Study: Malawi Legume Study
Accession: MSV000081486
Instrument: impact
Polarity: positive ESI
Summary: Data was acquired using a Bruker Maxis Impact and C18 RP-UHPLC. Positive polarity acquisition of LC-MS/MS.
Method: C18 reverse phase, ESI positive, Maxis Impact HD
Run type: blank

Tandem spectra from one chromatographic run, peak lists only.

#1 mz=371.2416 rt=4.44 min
{"mass_to_charge": [371.247, 369.028, 360.012, 359.007, 358.005, 355.954, 350.008, 348.001, 338.005, 330.193, 318.001, 313.929, 304.922, 293.928, 263.946, 247.931, 245.940, 196.900], "rel_int": [84, 61, 53, 57, 100, 61, 53, 87, 36, 45, 36, 52, 38, 44, 37, 48, 47, 43]}

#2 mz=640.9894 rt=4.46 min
{"mass_to_charge": [637.981, 625.077, 602.020, 581.032, 568.034, 517.991, 476.899, 445.045, 438.985, 435.979, 413.906, 394.023, 343.193, 288.993, 245.933, 241.034, 179.009, 129.966], "rel_int": [34, 37, 100, 34, 30, 37, 33, 33, 37, 43, 31, 31, 47, 38, 37, 29, 40, 30]}

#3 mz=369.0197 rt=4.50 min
{"mass_to_charge": [367.219, 362.984, 352.872, 349.111, 348.999, 348.703, 347.050, 336.013, 321.205, 319.236, 316.987, 312.948, 288.941, 287.949, 251.154, 247.935, 243.944, 204.970], "rel_int": [83, 72, 76, 72, 63, 74, 72, 67, 74, 70, 70, 65, 70, 74, 65, 83, 70, 100]}

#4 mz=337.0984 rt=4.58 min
{"mass_to_charge": [335.162, 331.210, 328.215, 324.042, 321.226, 313.039, 299.120, 292.916, 287.018, 259.122, 227.102, 205.157, 181.083, 175.028, 129.167, 123.115], "rel_int": [28, 30, 33, 100, 35, 35, 42, 46, 58, 28, 63, 44, 37, 47, 58, 44]}

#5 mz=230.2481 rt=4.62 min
{"mass_to_charge": [230.250, 226.998, 223.906, 220.028, 218.125, 205.980, 205.042, 190.993, 190.945, 187.121, 174.012, 163.082, 103.078, 95.084, 83.086, 79.021], "rel_int": [100, 4, 5, 4, 7, 4, 4, 4, 5, 5, 6, 4, 5, 5, 7, 4]}

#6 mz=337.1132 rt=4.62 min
{"mass_to_charge": [335.215, 331.208, 308.898, 299.991, 298.130, 296.995, 296.874, 277.146, 277.101, 272.075, 271.126, 266.080, 232.888, 221.155, 201.101, 195.022, 169.024, 153.958], "rel_int": [100, 58, 46, 44, 70, 65, 49, 49, 51, 91, 58, 53, 60, 51, 51, 56, 49, 49]}

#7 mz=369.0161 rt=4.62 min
{"mass_to_charge": [360.015, 358.009, 355.947, 355.025, 348.999, 348.964, 348.714, 342.389, 302.184, 297.990, 289.744, 276.698, 270.160, 267.925, 247.930, 212.976, 149.137, 129.059], "rel_int": [36, 35, 35, 34, 51, 37, 100, 40, 34, 34, 37, 51, 38, 36, 94, 38, 42, 57]}

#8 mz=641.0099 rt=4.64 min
{"mass_to_charge": [641.002, 622.070, 602.015, 597.949, 588.867, 558.798, 556.958, 533.441, 506.002, 500.004, 484.039, 421.048, 416.994, 321.136, 307.964, 292.035, 250.941, 206.969], "rel_int": [100, 29, 69, 32, 23, 29, 31, 23, 23, 22, 29, 22, 33, 34, 33, 23, 24, 21]}

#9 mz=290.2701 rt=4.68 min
{"mass_to_charge": [287.027, 284.964, 261.006, 243.245, 242.243, 224.073, 220.907, 212.247, 207.021, 200.050, 176.940, 174.967, 163.021, 149.015, 136.016, 102.092, 97.014, 88.072], "rel_int": [24, 31, 26, 22, 100, 30, 27, 31, 40, 30, 26, 31, 22, 28, 37, 34, 31, 22]}

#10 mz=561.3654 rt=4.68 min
{"mass_to_charge": [561.362, 548.254, 526.975, 521.096, 514.934, 467.932, 444.877, 375.113, 360.116, 348.954, 322.867, 275.049, 267.978, 264.934, 251.919, 240.005, 222.918, 159.085], "rel_int": [100, 5, 6, 9, 6, 7, 5, 6, 5, 6, 5, 5, 6, 7, 5, 5, 7, 6]}

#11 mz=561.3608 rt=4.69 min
{"mass_to_charge": [561.356, 522.150, 521.590, 510.945, 429.464, 410.835, 408.979, 390.984, 371.996, 346.026, 328.925, 281.016, 253.008, 243.058, 224.067, 217.004, 195.013, 144.100], "rel_int": [100, 7, 7, 7, 8, 11, 8, 6, 9, 8, 9, 7, 6, 9, 6, 6, 7, 7]}

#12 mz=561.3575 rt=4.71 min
{"mass_to_charge": [561.354, 526.109, 525.992, 520.217, 507.465, 463.308, 413.001, 355.044, 343.786, 339.008, 323.047, 284.170, 252.901, 195.033, 155.016, 154.925, 136.005, 86.098], "rel_int": [100, 10, 13, 9, 8, 7, 8, 8, 7, 10, 10, 7, 7, 7, 8, 10, 7, 7]}

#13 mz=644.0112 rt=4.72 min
{"mass_to_charge": [644.013, 641.655, 641.527, 641.005, 605.492, 602.546, 602.023, 578.981, 517.953, 501.982, 464.980, 435.753, 263.006, 253.062, 196.049, 195.026, 127.039, 122.075], "rel_int": [100, 8, 7, 17, 12, 8, 24, 8, 8, 8, 6, 8, 7, 7, 6, 8, 8, 7]}

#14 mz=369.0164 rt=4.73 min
{"mass_to_charge": [367.271, 361.020, 357.420, 353.945, 348.165, 334.828, 333.945, 316.944, 308.993, 308.740, 299.127, 290.930, 271.934, 260.941, 247.932, 237.035, 231.013, 161.094], "rel_int": [40, 48, 34, 35, 34, 34, 45, 35, 34, 33, 43, 45, 50, 32, 100, 32, 32, 43]}

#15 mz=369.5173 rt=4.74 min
{"mass_to_charge": [359.998, 358.013, 357.232, 348.672, 348.012, 339.042, 339.004, 289.986, 280.951, 280.153, 271.935, 247.933, 245.974, 245.942, 243.934, 218.038, 148.036, 99.986], "rel_int": [53, 53, 64, 49, 53, 53, 74, 45, 60, 63, 45, 100, 53, 67, 49, 49, 47, 49]}

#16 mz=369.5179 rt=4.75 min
{"mass_to_charge": [358.008, 357.117, 349.002, 348.001, 292.167, 286.729, 265.942, 251.990, 247.998, 247.938, 246.920, 243.937, 210.916, 197.059, 191.963, 167.002, 149.130, 128.070], "rel_int": [57, 42, 100, 62, 45, 45, 41, 39, 49, 41, 74, 58, 47, 39, 72, 46, 50, 39]}

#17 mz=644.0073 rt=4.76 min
{"mass_to_charge": [644.009, 641.988, 641.007, 602.006, 598.074, 545.371, 542.040, 540.000, 538.031, 484.121, 393.961, 361.017, 356.965, 317.066, 268.218, 267.955, 186.873, 167.052], "rel_int": [100, 5, 19, 5, 4, 4, 6, 5, 4, 5, 4, 4, 6, 5, 5, 6, 4, 5]}

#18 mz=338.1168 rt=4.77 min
{"mass_to_charge": [318.022, 304.993, 302.902, 291.201, 287.248, 261.049, 255.179, 250.152, 236.882, 207.060], "rel_int": [40, 48, 93, 38, 40, 79, 43, 43, 48, 100]}

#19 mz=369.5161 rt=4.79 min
{"mass_to_charge": [361.011, 359.029, 348.997, 347.354, 342.673, 339.731, 339.230, 338.999, 338.705, 324.240, 323.248, 318.675, 288.983, 267.712, 251.130, 247.939, 229.926, 129.056], "rel_int": [89, 37, 55, 44, 44, 46, 54, 77, 55, 35, 54, 39, 63, 37, 40, 100, 38, 38]}

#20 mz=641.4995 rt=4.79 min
{"mass_to_charge": [621.901, 603.461, 565.018, 559.996, 539.991, 533.075, 513.143, 372.025, 352.953, 345.198, 268.916, 265.086, 204.972, 198.937, 184.067, 172.929, 159.101, 118.087], "rel_int": [83, 65, 72, 63, 59, 59, 54, 59, 100, 52, 52, 59, 54, 63, 52, 52, 67, 59]}

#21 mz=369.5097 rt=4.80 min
{"mass_to_charge": [367.122, 360.026, 349.011, 331.951, 318.719, 301.950, 273.994, 271.933, 266.985, 247.934, 245.933, 212.919, 210.912, 207.951, 185.954, 175.017, 138.989, 107.085], "rel_int": [20, 22, 38, 21, 24, 20, 21, 35, 23, 100, 22, 22, 29, 25, 27, 28, 22, 34]}

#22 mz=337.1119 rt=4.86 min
{"mass_to_charge": [335.220, 331.229, 317.185, 314.043, 313.138, 303.134, 276.006, 262.152, 259.103, 253.062, 252.884, 234.885, 229.921, 214.049, 201.165, 152.886, 130.997, 99.988], "rel_int": [100, 31, 34, 44, 87, 40, 44, 37, 51, 37, 43, 31, 29, 44, 29, 32, 32, 34]}

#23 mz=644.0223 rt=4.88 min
{"mass_to_charge": [644.013, 642.005, 641.523, 640.985, 602.027, 565.735, 540.006, 474.079, 469.524, 443.193, 388.905, 379.834, 309.043, 259.037, 243.026, 178.002, 163.037, 127.033], "rel_int": [100, 11, 7, 13, 15, 9, 6, 6, 5, 5, 5, 5, 5, 5, 5, 4, 4, 5]}

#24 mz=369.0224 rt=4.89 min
{"mass_to_charge": [367.206, 367.180, 360.247, 358.004, 357.065, 348.336, 348.154, 338.993, 338.788, 287.986, 279.982, 254.935, 250.925, 247.937, 243.944, 240.907, 149.071, 130.094], "rel_int": [44, 40, 36, 36, 41, 45, 40, 63, 49, 36, 47, 35, 57, 100, 52, 41, 35, 37]}

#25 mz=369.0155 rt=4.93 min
{"mass_to_charge": [360.016, 352.944, 349.001, 348.763, 340.004, 338.699, 336.998, 311.985, 311.926, 297.992, 295.005, 276.968, 272.988, 223.133, 206.088, 139.036, 138.984, 90.975], "rel_int": [56, 38, 100, 40, 40, 43, 38, 40, 49, 40, 36, 45, 46, 36, 46, 38, 35, 39]}

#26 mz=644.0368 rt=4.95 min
{"mass_to_charge": [641.512, 640.997, 620.010, 603.032, 602.933, 602.032, 562.443, 546.220, 542.007, 445.743, 361.815, 355.022, 317.066, 315.938, 314.052, 310.952, 272.953, 245.060], "rel_int": [100, 93, 45, 45, 48, 93, 42, 39, 59, 43, 41, 43, 64, 38, 42, 39, 38, 46]}

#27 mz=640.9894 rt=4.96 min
{"mass_to_charge": [637.395, 634.889, 617.008, 611.572, 604.010, 603.028, 601.980, 566.175, 503.977, 475.987, 419.902, 397.052, 395.958, 316.935, 306.096, 207.015, 190.039, 99.988], "rel_int": [74, 67, 100, 62, 62, 85, 64, 90, 82, 87, 92, 80, 67, 62, 82, 82, 67, 59]}

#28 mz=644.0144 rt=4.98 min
{"mass_to_charge": [644.008, 641.512, 641.000, 602.028, 562.278, 525.014, 506.039, 475.225, 464.978, 445.163, 408.167, 373.984, 366.035, 330.909, 283.056, 275.163, 246.921, 220.029], "rel_int": [100, 9, 13, 8, 3, 5, 3, 3, 3, 3, 5, 5, 3, 3, 6, 3, 3, 5]}

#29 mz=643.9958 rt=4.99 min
{"mass_to_charge": [640.988, 637.334, 618.987, 617.125, 609.201, 602.036, 594.566, 585.301, 552.949, 546.971, 539.943, 530.043, 526.155, 518.012, 317.067, 247.084, 207.002, 177.026], "rel_int": [58, 49, 51, 45, 57, 100, 53, 49, 51, 58, 70, 45, 58, 45, 100, 49, 47, 62]}

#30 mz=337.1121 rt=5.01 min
{"mass_to_charge": [331.935, 309.159, 308.882, 306.090, 279.932, 265.125, 260.984, 254.992, 250.943, 246.920, 232.967, 218.859, 209.101, 207.941, 197.822, 195.135, 149.059, 76.972], "rel_int": [62, 46, 76, 78, 54, 100, 51, 86, 51, 59, 57, 73, 59, 62, 54, 46, 59, 51]}

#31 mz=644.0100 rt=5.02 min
{"mass_to_charge": [644.009, 641.005, 622.043, 620.978, 620.877, 606.415, 603.026, 602.027, 392.921, 345.247, 342.143, 243.936, 228.064, 218.010, 208.971, 190.966, 123.084, 98.984], "rel_int": [100, 18, 7, 6, 5, 6, 12, 10, 6, 5, 6, 7, 5, 7, 5, 6, 5, 5]}

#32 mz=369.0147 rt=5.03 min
{"mass_to_charge": [367.208, 355.953, 351.964, 348.935, 340.011, 339.001, 308.995, 302.992, 288.178, 285.952, 285.125, 276.896, 275.938, 271.928, 270.943, 269.936, 268.271, 223.146], "rel_int": [79, 87, 51, 60, 64, 100, 91, 48, 48, 46, 57, 46, 49, 69, 45, 91, 60, 61]}

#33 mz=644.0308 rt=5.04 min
{"mass_to_charge": [642.366, 642.015, 641.511, 622.035, 606.633, 602.026, 596.536, 514.255, 511.543, 484.027, 476.986, 351.976, 317.067, 213.921, 183.035, 171.007, 168.942, 113.966], "rel_int": [36, 41, 100, 43, 44, 80, 35, 43, 37, 35, 39, 35, 33, 37, 32, 49, 36, 36]}

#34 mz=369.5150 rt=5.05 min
{"mass_to_charge": [368.004, 357.412, 352.000, 349.010, 348.710, 348.307, 342.053, 310.004, 291.785, 268.933, 247.932, 243.937, 229.915, 216.063, 183.945, 168.154, 160.986, 98.988], "rel_int": [35, 44, 41, 55, 35, 37, 35, 43, 49, 43, 100, 71, 51, 33, 37, 57, 39, 37]}

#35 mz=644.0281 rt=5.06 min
{"mass_to_charge": [640.996, 603.005, 602.028, 601.200, 557.222, 548.974, 443.008, 347.027, 317.048, 312.214, 292.100, 273.163, 271.935, 226.144, 173.024, 136.009, 127.091, 117.055], "rel_int": [100, 43, 61, 32, 32, 36, 40, 39, 35, 69, 36, 36, 45, 42, 71, 42, 36, 32]}

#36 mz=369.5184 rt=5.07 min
{"mass_to_charge": [367.001, 360.009, 358.019, 351.014, 349.006, 347.275, 344.114, 339.007, 289.949, 274.934, 267.945, 251.917, 247.931, 243.940, 208.929, 204.978, 155.014, 135.080], "rel_int": [31, 30, 52, 34, 100, 28, 26, 36, 24, 24, 40, 29, 69, 28, 27, 27, 31, 29]}

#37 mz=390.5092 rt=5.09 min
{"mass_to_charge": [385.063, 369.014, 368.061, 365.961, 360.002, 359.976, 358.021, 357.105, 349.013, 339.685, 309.216, 298.996, 280.887, 253.948, 247.936, 232.896, 163.004, 84.079], "rel_int": [57, 53, 68, 77, 64, 58, 66, 55, 100, 51, 53, 64, 55, 49, 85, 57, 51, 51]}

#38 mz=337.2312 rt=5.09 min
{"mass_to_charge": [335.208, 335.154, 331.230, 331.055, 328.143, 326.053, 321.189, 320.231, 317.017, 306.967, 296.011, 275.145, 261.014, 253.062, 239.963, 239.100, 160.043, 150.928], "rel_int": [48, 100, 80, 67, 43, 57, 61, 41, 70, 80, 59, 52, 67, 54, 52, 43, 52, 52]}

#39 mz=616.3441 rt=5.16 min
{"mass_to_charge": [540.007, 477.994, 475.994, 455.992, 413.977, 393.969, 351.960, 331.952, 309.955, 289.942, 287.949, 269.939, 267.941, 247.933, 246.921, 245.938, 243.942, 212.915], "rel_int": [100, 32, 39, 33, 49, 51, 47, 56, 44, 36, 40, 35, 42, 44, 46, 63, 46, 30]}

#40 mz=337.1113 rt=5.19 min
{"mass_to_charge": [335.318, 333.133, 331.237, 303.258, 298.956, 294.132, 293.126, 288.146, 270.952, 270.904, 240.984, 224.934, 215.095, 211.116, 207.004, 200.991, 195.055, 172.058], "rel_int": [62, 66, 72, 100, 66, 69, 69, 66, 84, 75, 78, 81, 87, 75, 72, 81, 78, 59]}

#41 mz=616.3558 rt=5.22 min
{"mass_to_charge": [540.008, 477.986, 475.992, 455.983, 415.978, 393.973, 290.927, 289.945, 287.947, 285.951, 274.931, 267.943, 247.934, 246.921, 245.935, 243.937, 232.925, 212.919], "rel_int": [81, 39, 67, 64, 39, 68, 59, 52, 64, 38, 45, 39, 100, 74, 58, 45, 41, 38]}

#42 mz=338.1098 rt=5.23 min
{"mass_to_charge": [338.108, 335.687, 332.226, 293.122, 291.108, 287.169, 286.893, 286.142, 219.078, 169.104, 168.873, 164.953, 159.105, 125.020, 125.001, 118.001, 103.075, 99.983], "rel_int": [100, 60, 81, 42, 42, 50, 48, 75, 63, 50, 60, 46, 52, 54, 50, 52, 46, 67]}

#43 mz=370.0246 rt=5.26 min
{"mass_to_charge": [359.012, 351.953, 348.745, 348.698, 348.005, 347.006, 340.005, 336.975, 333.967, 330.998, 309.000, 300.020, 268.268, 247.935, 229.922, 217.041, 194.037], "rel_int": [15, 19, 23, 19, 38, 14, 16, 15, 23, 32, 17, 14, 100, 14, 33, 19, 25]}

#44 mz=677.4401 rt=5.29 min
{"mass_to_charge": [677.443, 611.375, 591.837, 581.563, 577.102, 572.050, 502.976, 494.052, 402.796, 401.956, 387.172, 337.106, 336.017, 256.971, 214.980, 162.994, 140.008, 115.956], "rel_int": [100, 9, 7, 7, 8, 12, 10, 8, 8, 10, 9, 9, 7, 7, 7, 7, 9, 7]}

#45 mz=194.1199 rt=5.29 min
{"mass_to_charge": [194.118, 192.007, 170.959, 169.947, 155.975, 135.042], "rel_int": [100, 8, 13, 5, 5, 15]}

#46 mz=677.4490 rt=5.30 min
{"mass_to_charge": [677.445, 641.049, 622.074, 595.856, 581.042, 578.063, 567.004, 503.189, 488.333, 436.016, 415.174, 365.221, 356.995, 356.943, 294.924, 219.933, 155.034, 147.002], "rel_int": [100, 15, 7, 10, 12, 11, 10, 7, 8, 8, 7, 7, 8, 8, 8, 9, 7, 9]}

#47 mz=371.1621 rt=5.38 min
{"mass_to_charge": [371.166, 369.357, 359.296, 355.242, 351.969, 351.010, 349.004, 328.005, 287.951, 279.008, 275.026, 268.196, 247.982, 247.925, 246.928, 223.972, 185.927, 135.007], "rel_int": [100, 25, 26, 28, 26, 24, 71, 32, 29, 23, 38, 25, 27, 35, 25, 27, 25, 25]}

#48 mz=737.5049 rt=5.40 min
{"mass_to_charge": [737.504, 735.351, 734.801, 733.724, 713.072, 695.053, 693.032, 688.715, 661.973, 654.992, 617.396, 602.036, 588.589, 383.046, 372.026, 371.177, 207.045, 184.072], "rel_int": [100, 5, 2, 2, 2, 3, 5, 2, 3, 2, 2, 3, 2, 4, 3, 2, 3, 4]}

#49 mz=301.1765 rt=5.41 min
{"mass_to_charge": [297.099, 296.920, 285.910, 285.305, 284.311, 282.296, 279.939, 278.951, 273.005, 267.208, 263.229, 215.082, 198.946, 191.078, 189.069, 177.167, 145.040, 109.104], "rel_int": [100, 43, 28, 30, 35, 35, 51, 36, 52, 36, 26, 59, 51, 35, 32, 25, 84, 58]}

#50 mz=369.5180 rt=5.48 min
{"mass_to_charge": [360.008, 349.006, 348.730, 339.002, 338.007, 328.799, 327.158, 298.730, 289.993, 268.265, 265.943, 229.927, 227.977, 206.972, 149.059, 120.975, 98.101, 81.033], "rel_int": [55, 100, 28, 30, 43, 22, 40, 21, 27, 22, 22, 22, 33, 21, 22, 22, 25, 27]}

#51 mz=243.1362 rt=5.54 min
{"mass_to_charge": [243.136, 241.253, 232.118, 224.946, 220.853, 218.070, 210.082, 194.997, 190.106, 176.934, 170.104, 164.004, 91.050], "rel_int": [100, 3, 5, 4, 3, 4, 5, 5, 6, 4, 4, 6, 3]}

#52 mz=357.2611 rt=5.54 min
{"mass_to_charge": [357.262, 355.242, 355.151, 350.330, 341.275, 333.196, 331.952, 301.152, 275.909, 275.151, 270.103, 269.240, 191.113, 185.947, 171.951, 156.992, 148.078, 95.016], "rel_int": [100, 11, 10, 6, 8, 6, 5, 4, 4, 5, 6, 5, 5, 9, 8, 8, 4, 5]}

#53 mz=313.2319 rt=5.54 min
{"mass_to_charge": [313.233, 311.317, 311.189, 304.186, 297.288, 297.244, 295.225, 266.928, 255.132, 242.902, 237.248, 228.980, 214.967, 195.008, 191.061, 176.022, 149.060, 95.017], "rel_int": [100, 10, 8, 8, 8, 11, 12, 10, 8, 7, 7, 8, 8, 7, 11, 9, 25, 9]}

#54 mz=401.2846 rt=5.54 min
{"mass_to_charge": [401.289, 399.247, 378.002, 376.991, 367.725, 366.998, 359.129, 357.229, 348.003, 283.982, 267.121, 200.235, 178.999, 178.015, 161.020, 133.969, 115.960, 92.950], "rel_int": [100, 8, 10, 7, 7, 14, 6, 6, 10, 8, 6, 8, 5, 7, 7, 16, 15, 6]}

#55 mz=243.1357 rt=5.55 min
{"mass_to_charge": [243.136, 210.148, 168.971, 158.072], "rel_int": [100, 7, 5, 5]}

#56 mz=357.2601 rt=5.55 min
{"mass_to_charge": [357.258, 355.152, 341.245, 333.257, 332.081, 329.179, 300.888, 295.915, 272.880, 265.938, 254.936, 235.097, 223.022, 151.114, 149.060, 147.119, 123.061, 90.979], "rel_int": [100, 8, 8, 9, 11, 8, 11, 9, 7, 7, 10, 8, 12, 11, 9, 9, 9, 11]}

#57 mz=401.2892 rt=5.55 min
{"mass_to_charge": [401.287, 393.949, 381.997, 378.007, 377.008, 375.959, 366.996, 360.007, 356.999, 339.061, 307.951, 291.948, 274.966, 251.148, 247.945, 151.983, 133.972, 117.999], "rel_int": [100, 7, 7, 7, 17, 6, 14, 8, 9, 6, 8, 7, 6, 8, 8, 7, 11, 7]}

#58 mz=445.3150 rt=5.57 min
{"mass_to_charge": [445.316, 437.189, 425.027, 421.005, 419.175, 418.944, 413.021, 401.357, 399.231, 377.925, 369.142, 359.246, 348.883, 312.827, 297.927, 209.954, 207.017, 172.949], "rel_int": [100, 15, 6, 6, 11, 6, 8, 8, 7, 5, 6, 8, 6, 8, 7, 6, 6, 7]}

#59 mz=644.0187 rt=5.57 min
{"mass_to_charge": [644.012, 641.526, 641.009, 624.059, 602.024, 416.877, 409.104, 390.036, 385.022, 281.051, 248.974, 211.007, 207.004, 178.934, 173.020, 109.033, 100.948, 98.983], "rel_int": [100, 9, 20, 7, 14, 8, 10, 12, 7, 14, 8, 8, 12, 8, 19, 16, 7, 14]}

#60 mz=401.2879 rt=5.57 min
{"mass_to_charge": [401.287, 399.316, 381.008, 380.086, 376.997, 367.956, 358.229, 357.001, 346.999, 302.239, 271.937, 268.886, 248.928, 177.013, 163.034, 151.096, 115.957, 115.086], "rel_int": [100, 17, 11, 8, 23, 9, 8, 15, 17, 9, 9, 8, 15, 10, 10, 9, 13, 10]}

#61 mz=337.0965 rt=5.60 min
{"mass_to_charge": [335.217, 335.099, 321.240, 317.040, 313.736, 310.174, 271.089, 270.899, 247.051, 238.255, 213.015, 205.153, 196.115, 190.912, 167.019, 142.940, 136.067, 134.997], "rel_int": [72, 79, 72, 62, 97, 76, 66, 72, 72, 72, 72, 59, 79, 72, 79, 90, 100, 90]}

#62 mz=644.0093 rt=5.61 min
{"mass_to_charge": [644.010, 641.000, 629.331, 612.461, 575.014, 524.394, 445.170, 361.011, 345.938, 317.062, 306.033, 293.074, 281.038, 271.935, 260.962, 150.901, 127.040, 109.026], "rel_int": [100, 12, 6, 4, 5, 7, 5, 5, 5, 24, 5, 5, 7, 7, 5, 4, 5, 5]}

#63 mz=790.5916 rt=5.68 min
{"mass_to_charge": [790.591, 787.448, 773.274, 744.065, 565.042, 560.754, 552.167, 487.558, 455.984, 413.159, 366.967, 309.966, 299.897, 284.122, 233.003, 184.073, 171.059, 117.092], "rel_int": [100, 55, 42, 42, 43, 52, 45, 73, 42, 38, 42, 38, 40, 43, 38, 42, 43, 38]}

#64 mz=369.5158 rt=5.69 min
{"mass_to_charge": [359.952, 352.262, 349.005, 348.915, 348.006, 345.202, 338.705, 329.000, 315.235, 309.954, 247.934, 246.918, 245.939, 185.943, 184.077, 183.962, 169.011, 125.995], "rel_int": [62, 85, 98, 77, 100, 100, 69, 58, 92, 65, 100, 65, 96, 60, 83, 62, 65, 56]}

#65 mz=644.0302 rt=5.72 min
{"mass_to_charge": [642.004, 641.548, 641.011, 639.906, 579.949, 517.999, 500.969, 442.837, 373.954, 327.208, 317.060, 317.022, 281.047, 269.011, 254.141, 207.005, 160.914, 140.986], "rel_int": [35, 53, 28, 26, 25, 37, 27, 24, 24, 38, 100, 41, 34, 24, 44, 26, 26, 31]}

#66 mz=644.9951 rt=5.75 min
{"mass_to_charge": [644.992, 630.333, 621.519, 612.949, 588.884, 536.572, 518.625, 410.098, 318.058, 317.062, 316.996, 281.041, 243.026, 227.046, 226.026, 207.008, 173.021, 155.013], "rel_int": [15, 12, 10, 10, 11, 13, 10, 12, 10, 100, 11, 10, 16, 10, 15, 36, 30, 11]}

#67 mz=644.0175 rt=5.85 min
{"mass_to_charge": [644.013, 642.214, 640.996, 629.324, 614.977, 585.072, 318.076, 317.063, 281.038, 277.023, 233.013, 228.111, 207.013, 183.014, 173.020, 110.032, 109.028, 98.983], "rel_int": [100, 4, 6, 5, 4, 4, 4, 38, 10, 4, 4, 4, 9, 4, 6, 4, 5, 6]}

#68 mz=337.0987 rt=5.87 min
{"mass_to_charge": [331.217, 308.058, 293.069, 254.978, 235.018, 84.955], "rel_int": [100, 42, 50, 75, 45, 63]}

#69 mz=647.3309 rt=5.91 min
{"mass_to_charge": [645.005, 644.013, 629.324, 617.017, 508.519, 318.093, 317.064, 316.900, 313.278, 281.047, 245.046, 243.027, 207.002, 201.940, 171.004, 109.027, 98.984, 95.091], "rel_int": [19, 50, 8, 8, 7, 8, 100, 8, 11, 10, 8, 11, 17, 7, 18, 15, 9, 9]}

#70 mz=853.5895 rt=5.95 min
{"mass_to_charge": [853.584, 831.233, 823.128, 807.998, 802.355, 689.632, 688.098, 461.308, 437.849, 420.808, 408.055, 355.231, 355.068, 348.836, 246.028, 242.139, 221.056, 117.094], "rel_int": [100, 3, 2, 5, 2, 3, 3, 4, 3, 2, 2, 2, 3, 2, 3, 3, 2, 3]}

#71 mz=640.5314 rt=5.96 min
{"mass_to_charge": [617.591, 577.700, 500.211, 421.240, 400.250, 399.250, 395.103, 376.220, 373.203, 371.225, 354.993, 301.214, 299.149, 242.282, 241.027, 200.080, 199.064, 98.985], "rel_int": [8, 7, 10, 7, 34, 100, 8, 8, 8, 7, 8, 7, 12, 22, 9, 9, 14, 7]}

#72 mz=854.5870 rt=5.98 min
{"mass_to_charge": [854.590, 836.110, 713.967, 685.263, 663.973, 626.879, 507.770, 477.999, 413.857, 349.173, 325.023, 311.012, 292.314, 252.086, 251.105, 233.079, 143.011, 139.006], "rel_int": [100, 10, 13, 11, 18, 12, 9, 11, 15, 13, 10, 13, 9, 12, 11, 11, 9, 11]}

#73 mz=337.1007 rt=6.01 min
{"mass_to_charge": [337.104, 333.222, 321.105, 276.973, 218.866, 204.889, 167.066, 151.072], "rel_int": [100, 5, 7, 5, 5, 5, 5, 9]}

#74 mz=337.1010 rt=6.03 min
{"mass_to_charge": [337.104, 335.317, 307.169, 303.079, 295.165, 289.932, 289.224, 281.017, 273.112, 269.077, 260.942, 259.003, 241.037, 226.136, 193.119, 188.118, 171.049], "rel_int": [100, 6, 6, 7, 7, 6, 7, 8, 7, 7, 9, 7, 6, 6, 7, 7, 7]}
